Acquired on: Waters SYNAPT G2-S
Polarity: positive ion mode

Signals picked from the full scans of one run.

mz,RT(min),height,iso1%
816.700,16.86,6.8e2,-
253.213,16.86,6.1e2,-
501.460,16.86,6.1e2,-
253.216,16.87,6.6e2,-
600.473,16.88,1.0e3,51
185.117,16.88,1.3e3,-
656.578,16.88,8.2e2,-
329.314,16.88,6.9e2,-
480.485,16.88,6.1e2,-
343.292,16.89,8.6e2,-
121.102,16.89,7.3e2,-
241.068,16.89,6.8e2,-
541.444,16.89,6.6e2,-
514.524,16.91,6.5e2,-
600.465,16.91,1.1e3,-
495.387,16.92,8.5e2,-
465.507,16.92,1.2e3,45
133.086,16.92,7.8e2,-
424.361,16.92,7.7e2,-
584.470,16.94,9.8e2,35
151.097,16.94,8.8e2,-
458.470,16.94,7.6e2,-
802.677,16.94,6.7e2,-
319.283,16.95,1.1e3,-
133.087,16.96,6.4e2,-
815.703,16.96,8.4e2,-
303.230,16.96,6.1e2,-
309.238,16.98,7.1e2,-
600.429,16.98,6.0e2,-
421.339,16.99,9.1e2,-
464.363,16.99,7.1e2,-
801.679,17.02,1.1e3,-
505.496,17.02,9.5e2,-
413.265,17.04,7.9e2,-
335.125,17.04,6.1e2,-
357.273,17.04,5.9e2,-
421.343,17.05,1.2e3,-
760.580,17.05,6.6e2,-
469.318,17.05,6.1e2,-
217.105,17.06,8.0e2,-
371.099,17.06,7.3e2,-
399.249,17.06,7.0e2,-
703.555,17.07,8.6e2,-
712.516,17.07,6.2e2,-
493.533,17.07,7.4e2,33
802.687,17.07,7.0e2,-
421.349,17.08,7.9e2,-
536.162,17.08,7.4e2,-
377.325,17.08,6.4e2,-
661.526,17.08,6.2e2,-
251.047,17.09,1.1e3,-
133.065,17.09,8.4e2,-
702.545,17.11,9.3e2,-
788.666,17.11,6.8e2,-
482.406,17.11,7.0e2,-
832.236,17.11,6.7e2,-
535.542,17.11,6.0e2,-
458.472,17.11,9.5e2,34
457.271,17.11,7.6e2,-
367.336,17.11,6.3e2,-
281.246,17.13,6.4e2,-
97.969,17.14,6.8e2,-
788.675,17.15,6.6e2,-
507.508,17.15,7.1e2,-
701.534,17.17,9.3e2,-
339.250,17.17,8.5e2,-
645.539,17.17,7.1e2,-
299.257,17.17,6.1e2,-
413.268,17.17,6.8e2,-
787.652,17.18,6.2e2,-
237.221,17.19,7.3e2,-
450.793,17.19,7.1e2,-
277.213,17.19,7.0e2,-
717.524,17.19,6.0e2,-
219.210,17.21,6.5e2,-
357.205,17.22,9.9e2,-
531.510,17.23,7.8e2,31
361.328,17.23,6.4e2,-
813.664,17.23,6.2e2,-
464.359,17.24,9.6e2,-
695.536,17.24,7.3e2,-
312.362,17.24,6.0e2,-
343.293,17.27,1.2e3,-
297.278,17.29,7.0e2,-
279.093,17.29,6.8e2,-
802.686,17.31,1.2e3,-
505.496,17.31,1.1e3,-
702.548,17.31,1.0e3,-
247.242,17.31,8.9e2,-
254.211,17.32,9.6e2,-
656.588,17.34,7.3e2,-
506.500,17.34,6.3e2,-
256.263,17.35,9.0e2,-
217.105,17.35,6.6e2,-
405.354,17.35,1.1e3,35
711.518,17.35,7.3e2,-
421.351,17.35,6.1e2,-
717.509,17.35,6.0e2,-
255.231,17.36,1.2e3,-
466.504,17.36,7.5e2,-
351.249,17.36,6.2e2,-
718.519,17.37,6.0e2,-
712.512,17.37,7.1e2,-
450.790,17.39,6.8e2,-
381.259,17.41,9.6e2,-
611.191,17.41,7.1e2,-
481.815,17.42,1.3e3,-
173.081,17.42,6.0e2,-
265.251,17.42,1.1e3,-
339.249,17.42,8.4e2,-
259.283,17.42,6.0e2,-
449.383,17.43,9.4e2,35
691.591,17.43,8.9e2,58
480.521,17.43,6.7e2,-
702.554,17.43,8.6e2,-
265.253,17.43,8.5e2,-
466.409,17.43,8.1e2,-
150.113,17.46,9.1e2,-
786.597,17.47,6.4e2,-
284.294,17.48,9.8e2,-
457.263,17.48,7.7e2,-
510.433,17.48,6.5e2,-
815.684,17.49,1.0e3,-
458.471,17.52,7.8e2,-
712.514,17.52,6.0e2,46
361.362,17.54,8.7e2,-
673.549,17.54,7.2e2,32
283.266,17.54,6.0e2,-
240.267,17.55,8.0e2,-
554.458,17.56,7.6e2,-
801.693,17.56,7.1e2,-
703.559,17.56,7.0e2,-
324.327,17.56,6.9e2,-
816.705,17.56,9.3e2,-
645.539,17.56,6.8e2,-
717.520,17.57,1.0e3,-
514.533,17.57,8.3e2,-
816.694,17.57,7.7e2,-
656.572,17.57,8.1e2,-
661.525,17.57,7.3e2,-
711.515,17.58,7.5e2,-
283.262,17.58,6.9e2,-
614.486,17.59,6.0e2,-
787.675,17.59,1.2e3,-
645.545,17.59,8.0e2,-
97.969,17.60,6.5e2,-
281.051,17.60,6.0e2,-
787.654,17.61,8.1e2,-
570.457,17.61,7.4e2,-
322.273,17.61,1.2e3,30
813.695,17.61,8.1e2,-
329.315,17.61,6.9e2,-
322.271,17.63,1.1e3,-
493.535,17.63,6.5e2,-
526.429,17.63,7.6e2,-
464.356,17.66,1.1e3,34
814.692,17.66,8.5e2,-
311.256,17.66,7.2e2,-
536.163,17.66,6.6e2,-
121.040,17.66,6.1e2,-
482.404,17.66,1.1e3,-
240.269,17.66,8.5e2,-
367.335,17.66,6.2e2,-
369.383,17.67,1.0e3,-
717.525,17.67,8.7e2,-
605.546,17.67,7.6e2,-
421.352,17.68,1.1e3,-
788.669,17.69,7.5e2,-
702.554,17.71,1.0e3,-
371.327,17.71,9.0e2,-
695.530,17.71,6.1e2,45
501.499,17.71,6.1e2,-
253.142,17.71,6.4e2,-
282.219,17.72,9.5e2,27
343.298,17.72,7.9e2,-
269.266,17.72,6.1e2,-
787.665,17.72,1.3e3,-
282.222,17.72,1.2e3,22
814.682,17.72,1.1e3,-
370.330,17.72,9.2e2,-
413.269,17.72,6.4e2,-
801.672,17.72,1.0e3,64
284.294,17.72,7.2e2,-
272.258,17.72,6.4e2,-
611.189,17.73,9.0e2,-
717.518,17.73,8.2e2,-
278.245,17.73,7.8e2,-
788.670,17.73,9.3e2,-
150.113,17.80,8.2e2,-
531.510,17.81,7.4e2,-
383.334,17.84,9.7e2,-
801.691,17.84,7.6e2,-
121.040,17.84,7.2e2,-
501.463,17.86,7.6e2,-
645.548,17.86,7.2e2,-
600.429,17.86,6.8e2,-
536.160,17.86,6.2e2,-
688.484,17.86,6.1e2,-
717.520,17.87,9.8e2,-
814.675,17.88,8.2e2,-
